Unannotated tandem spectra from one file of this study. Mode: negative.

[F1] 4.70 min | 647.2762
323.1349;100, 324.1385;18, 325.1394;3, 361.0590;1, 423.0601;1, 445.1355;11, 446.1378;2

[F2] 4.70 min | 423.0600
323.1355;100, 324.1389;13, 325.1397;3, 361.0595;4

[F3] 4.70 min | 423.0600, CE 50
100.9324;26, 116.9301;9, 158.9382;8, 199.0083;7, 226.9642;8, 244.9776;10, 361.0593;100, 362.0582;27, 387.0361;5

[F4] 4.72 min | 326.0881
164.0352;100

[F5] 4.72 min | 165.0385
45.9133;9, 94.0225;9, 101.0240;9, 116.9293;65, 117.8380;7, 117.9285;11, 118.0315;9, 119.0345;11, 129.0076;8, 134.0241;22, 136.0396;11, 136.9900;9, 149.0120;12, 150.0128;11, 150.0562;34, 159.9485;7, 160.1181;9, 165.0380;100

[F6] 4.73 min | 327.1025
134.0274;4, 150.0575;4, 161.0824;14, 164.0354;54, 164.0426;23, 165.0387;3, 175.0609;4, 241.0858;5, 293.1242;30, 294.1281;6, 297.0619;17, 323.1352;100, 324.1380;14, 324.1582;3, 324.1653;3, 325.1385;3, 325.1453;3, 327.1025;20

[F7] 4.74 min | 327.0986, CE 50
136.0399;100, 172.0399;19, 207.0731;15, 327.0949;29

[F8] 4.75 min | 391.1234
387.1307;56, 388.1378;10, 389.1330;6, 391.1258;100

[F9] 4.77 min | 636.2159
134.0249;36, 135.0279;3, 162.0198;14, 180.0301;12, 182.9938;11, 211.0257;3, 293.1241;11, 323.1343;13, 324.1387;3, 326.0891;9, 342.0834;100, 343.0860;18, 344.0872;3, 358.0778;3, 372.0950;17, 455.1201;4, 534.1481;4, 565.0480;8

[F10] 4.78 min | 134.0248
134.0249;100

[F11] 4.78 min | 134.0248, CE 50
41.9988;34, 134.0253;100

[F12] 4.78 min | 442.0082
163.0237;2, 342.0827;100, 343.0861;16, 344.0883;3

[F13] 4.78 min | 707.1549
134.0247;41, 135.0284;4, 163.0239;2, 180.0299;14, 342.0828;80, 343.0861;15, 344.0873;3, 387.0936;10, 388.0943;2, 685.1726;100, 686.1752;33, 687.1788;9, 688.1817;2

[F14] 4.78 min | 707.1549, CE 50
134.0249;76, 135.0291;7, 162.0199;6, 180.0298;13, 204.9763;7, 289.1183;11, 342.0833;20, 361.1141;6, 363.1619;6, 364.0633;16, 365.0733;7, 365.1865;15, 372.0917;43, 372.1000;9, 387.0973;8, 414.0885;6, 707.1542;100, 707.1655;37

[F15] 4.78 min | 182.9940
134.0250;100, 135.0224;6, 135.0276;8, 180.0307;36, 181.0341;3

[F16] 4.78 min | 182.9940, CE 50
49.2474;100, 77.1829;100, 84.4239;100, 114.2219;100, 144.0181;100

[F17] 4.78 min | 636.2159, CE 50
59.0130;2, 89.0225;2, 119.0395;1, 131.0713;5, 173.0807;3, 293.1028;2, 293.1243;100, 294.1281;19, 295.1237;1

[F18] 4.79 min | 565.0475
565.0474;100

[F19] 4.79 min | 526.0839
134.0250;36, 135.0224;2, 135.0276;3, 180.0307;13, 181.0341;1, 182.9939;9, 183.9989;1, 211.0256;5, 342.0830;100, 343.0865;15, 344.0873;4, 344.0951;4, 378.0597;3, 380.0590;1, 414.1034;2

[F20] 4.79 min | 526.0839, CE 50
67.0183;10, 138.9744;2, 139.0035;70, 140.0084;3, 182.9933;100, 183.9955;7, 184.9983;4

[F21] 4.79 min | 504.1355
503.1401;1, 504.1352;100

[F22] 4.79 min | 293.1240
293.1235;100

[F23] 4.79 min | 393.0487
393.0485;100

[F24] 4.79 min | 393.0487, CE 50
99.9266;20, 100.9290;10, 116.9284;28, 131.0718;6, 199.0083;14, 211.9788;7, 215.0017;14, 216.0041;7, 226.9687;13, 229.9886;9, 242.9605;7, 244.9777;9, 245.9756;8, 262.9875;13, 269.0082;6, 270.0165;6, 375.0397;7, 393.0500;100

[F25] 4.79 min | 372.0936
167.0352;100

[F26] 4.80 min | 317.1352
317.1354;100

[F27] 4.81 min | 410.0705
409.0742;13, 410.0716;100

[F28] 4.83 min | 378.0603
134.0250;35, 135.0224;2, 135.0282;3, 162.0199;13, 163.0239;1, 180.0307;13, 181.0341;1, 182.9939;9, 183.9989;1, 211.0256;4, 342.0828;100, 343.0865;15, 344.0873;4, 344.0951;4

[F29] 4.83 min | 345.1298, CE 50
128.0359;100, 134.0240;30, 135.0276;24, 198.0802;18, 216.0861;24, 228.0507;30, 345.1304;56

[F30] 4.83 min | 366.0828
366.0840;100

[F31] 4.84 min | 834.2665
834.2695;100

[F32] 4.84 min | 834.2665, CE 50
108.0446;1, 134.0249;21, 162.0191;6, 180.0300;5, 342.0825;100, 343.0853;16, 344.0864;2, 834.2715;4

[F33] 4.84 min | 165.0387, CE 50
74.2253;100

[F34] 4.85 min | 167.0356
150.0563;100

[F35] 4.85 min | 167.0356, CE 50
45.7296;100

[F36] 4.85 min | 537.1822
491.1768;18, 537.1820;100

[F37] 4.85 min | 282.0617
282.0616;100

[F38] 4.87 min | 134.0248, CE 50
134.0254;100

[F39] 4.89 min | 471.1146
467.1124;6, 467.1208;5, 468.1199;4, 471.1154;100

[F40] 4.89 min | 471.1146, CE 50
127.0408;10, 171.0304;20, 203.1093;12, 233.1196;17, 255.0879;48, 280.1305;15, 299.0756;68, 299.0828;100, 299.1043;14, 339.1451;31, 351.1102;15, 383.1360;52, 383.1527;20, 427.1237;77, 427.1471;12, 428.1307;28, 471.1121;48

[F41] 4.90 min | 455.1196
455.1170;100

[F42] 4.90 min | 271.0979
269.1027;5, 271.0981;100

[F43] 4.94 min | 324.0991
324.0982;100

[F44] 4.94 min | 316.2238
316.2243;100

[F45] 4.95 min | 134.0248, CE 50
41.9985;13, 134.0248;100

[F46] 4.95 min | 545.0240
193.0504;5, 197.0457;100, 198.0482;11, 199.0496;2, 337.0933;1, 341.0876;33, 343.0914;1

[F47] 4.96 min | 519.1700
519.1699;100

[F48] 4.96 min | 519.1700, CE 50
113.0237;2, 149.0247;2, 164.0488;11, 179.0728;4, 190.0268;13, 191.0290;2, 205.0507;24, 206.0533;5, 207.0555;2, 223.0604;13, 224.0646;1, 265.0703;10, 266.0773;2, 295.0797;3, 325.0885;3, 385.1150;2, 519.1718;100

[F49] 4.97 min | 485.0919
485.0937;100

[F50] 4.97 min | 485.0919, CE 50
103.0559;11, 149.0259;10, 181.0832;9, 207.0680;11, 259.1052;9, 269.0681;12, 277.1068;12, 305.1023;9, 309.1348;22, 313.0564;42, 321.0971;12, 337.0876;8, 353.1262;12, 379.0955;12, 397.1140;32, 441.1059;54, 467.0851;8, 485.0941;100

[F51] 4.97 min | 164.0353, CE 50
149.0118;100

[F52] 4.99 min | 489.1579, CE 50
134.0361;5, 160.0157;4, 175.0381;13, 175.0518;8, 193.0492;23, 235.0612;5, 295.0875;7, 489.1615;100

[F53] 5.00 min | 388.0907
331.0668;100, 332.0711;16, 333.0708;4

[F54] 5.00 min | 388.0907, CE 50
111.9649;95, 129.6691;95, 163.9696;100

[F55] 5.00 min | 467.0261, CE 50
100.9340;33, 101.9347;7, 102.9334;8, 116.9286;12, 160.0175;8, 192.9618;8, 193.0513;38, 210.9717;16, 228.9817;36, 321.0985;54, 387.0198;38, 388.0210;10, 390.0039;12, 405.0282;100, 406.0301;42, 407.0308;12, 423.0438;18, 424.0412;7

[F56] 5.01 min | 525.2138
525.2131;100

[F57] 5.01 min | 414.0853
410.0715;3, 411.0726;3, 412.0792;2, 414.0842;100

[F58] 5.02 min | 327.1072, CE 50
147.0476;75, 164.0349;79, 327.1081;100

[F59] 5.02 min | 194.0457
193.0515;1, 194.0456;100

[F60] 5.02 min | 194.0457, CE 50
122.0238;82, 123.0348;45, 133.0150;32, 138.0565;100, 179.0232;27

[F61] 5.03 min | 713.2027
194.0456;19, 195.0501;2, 356.0986;100, 357.1017;17, 358.1042;4

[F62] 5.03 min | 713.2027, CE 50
194.0451;25, 195.0492;2, 356.0984;100, 357.1012;16, 358.1038;3

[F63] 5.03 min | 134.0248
134.0245;100

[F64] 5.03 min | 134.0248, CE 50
42.0004;12, 134.0251;100

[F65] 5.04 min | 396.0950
193.0505;7, 351.1296;6, 352.1035;4, 356.0987;100, 357.1019;19, 358.1028;3, 367.1036;36, 368.1065;8, 369.1088;1

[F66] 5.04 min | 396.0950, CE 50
46.8798;100, 53.3276;100, 123.6678;100, 245.6984;100

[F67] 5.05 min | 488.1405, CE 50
99.0064;27, 488.1387;100

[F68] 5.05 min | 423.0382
193.0511;10, 195.0485;2, 351.1295;6, 352.1027;7, 353.1071;1, 356.0984;100, 357.1008;17, 358.1034;3, 367.1029;47, 368.1057;10, 369.1068;2

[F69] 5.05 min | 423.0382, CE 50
100.9312;27, 134.0372;19, 193.0494;20, 217.9607;23, 228.9800;33, 262.9655;19, 321.0924;46, 321.1006;57, 322.0939;21, 390.0034;24, 405.0298;100, 406.0318;24

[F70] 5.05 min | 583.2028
583.2036;100

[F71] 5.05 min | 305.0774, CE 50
41.9982;33, 88.0394;61, 115.0019;28, 128.0490;30, 132.0308;100, 144.0429;28, 146.0595;43, 147.0655;29, 158.0621;33, 171.0569;26, 172.0419;48, 189.0668;98, 190.0481;35, 261.0863;82, 261.0997;39, 305.0766;93

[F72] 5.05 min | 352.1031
191.0561;2, 193.0512;45, 194.0466;100, 195.0506;18, 196.0508;2

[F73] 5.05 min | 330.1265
330.1241;100

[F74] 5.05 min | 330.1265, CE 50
273.0646;2, 275.0824;2, 287.0797;2, 330.1246;100
